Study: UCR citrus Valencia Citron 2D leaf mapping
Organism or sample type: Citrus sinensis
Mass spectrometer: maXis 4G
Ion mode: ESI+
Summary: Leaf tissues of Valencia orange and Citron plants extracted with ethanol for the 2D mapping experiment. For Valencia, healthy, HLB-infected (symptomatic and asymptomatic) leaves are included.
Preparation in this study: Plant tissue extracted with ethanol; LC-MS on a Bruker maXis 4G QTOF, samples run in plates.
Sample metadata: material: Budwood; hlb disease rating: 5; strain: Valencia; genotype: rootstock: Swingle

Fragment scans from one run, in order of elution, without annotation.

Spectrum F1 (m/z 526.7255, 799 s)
90.9823 -> I=0.08
188.9055 -> I=0.07
190.9000 -> I=1.00
208.9106 -> I=0.17
209.0090 -> I=0.06
209.9175 -> I=0.05
231.9276 -> I=0.06
357.1407 -> I=0.09
359.1249 -> I=0.05
386.9731 -> I=0.05

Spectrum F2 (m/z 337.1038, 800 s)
90.9756 -> I=0.10
119.0704 -> I=0.10
155.0713 -> I=0.12
159.1124 -> I=0.09
219.1862 -> I=0.12
230.0887 -> I=0.10
237.9844 -> I=0.11
271.9715 -> I=0.10
335.2076 -> I=0.13
337.1001 -> I=1.00

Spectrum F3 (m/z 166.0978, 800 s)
82.0662 -> I=0.13
83.0607 -> I=0.40
124.0836 -> I=0.45
124.9927 -> I=0.18
125.0776 -> I=0.14
126.0520 -> I=0.12
147.9533 -> I=0.11
148.0904 -> I=0.18
149.0723 -> I=0.19
166.1004 -> I=1.00

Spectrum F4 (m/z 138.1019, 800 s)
116.9686 -> I=0.07
123.0746 -> I=0.09
138.0994 -> I=1.00

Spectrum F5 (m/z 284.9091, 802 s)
118.9611 -> I=0.19
215.8895 -> I=0.20
228.8953 -> I=0.22
233.8958 -> I=0.31
256.8835 -> I=0.20
261.8871 -> I=0.66
262.9066 -> I=0.25
263.8927 -> I=0.22
279.9033 -> I=1.00
281.9005 -> I=0.20

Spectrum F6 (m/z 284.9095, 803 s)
115.9706 -> I=0.15
173.0048 -> I=0.16
210.8802 -> I=0.26
215.8899 -> I=0.24
228.8812 -> I=0.19
233.8974 -> I=0.26
238.8811 -> I=0.22
261.8926 -> I=0.74
262.8953 -> I=0.24
279.9051 -> I=1.00

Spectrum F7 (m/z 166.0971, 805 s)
80.9458 -> I=0.05
85.0409 -> I=0.06
101.0716 -> I=0.08
121.0782 -> I=0.07
124.0882 -> I=0.16
126.0658 -> I=0.07
135.0708 -> I=0.06
147.0892 -> I=0.10
148.0873 -> I=0.11
166.0991 -> I=1.00

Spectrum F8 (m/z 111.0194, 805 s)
78.9977 -> I=0.05
88.0028 -> I=0.56
89.0016 -> I=0.11
97.0091 -> I=1.00
98.0053 -> I=0.31
100.0105 -> I=0.13
101.0093 -> I=0.15
106.0147 -> I=0.75
109.0181 -> I=0.46
111.0225 -> I=0.06

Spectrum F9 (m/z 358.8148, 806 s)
80.9522 -> I=0.12
148.9353 -> I=0.11
184.8863 -> I=0.25
190.8997 -> I=1.00
192.8900 -> I=0.15
208.9180 -> I=0.12
269.8824 -> I=0.19
317.8690 -> I=0.12
330.7171 -> I=0.15
341.1652 -> I=0.14

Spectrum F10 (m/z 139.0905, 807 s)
80.9461 -> I=0.68
97.0733 -> I=0.96
116.9710 -> I=0.50
117.9791 -> I=0.89
119.9553 -> I=0.57
122.0671 -> I=1.00

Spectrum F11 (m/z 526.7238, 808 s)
159.0690 -> I=0.10
190.8505 -> I=0.13
190.8993 -> I=1.00
191.8995 -> I=0.11
208.9077 -> I=0.37
279.9109 -> I=0.13
400.8274 -> I=0.13
458.9183 -> I=0.12
486.5369 -> I=0.12
524.9922 -> I=0.14

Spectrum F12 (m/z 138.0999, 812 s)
80.9445 -> I=0.10
95.0564 -> I=0.13
138.1018 -> I=1.00
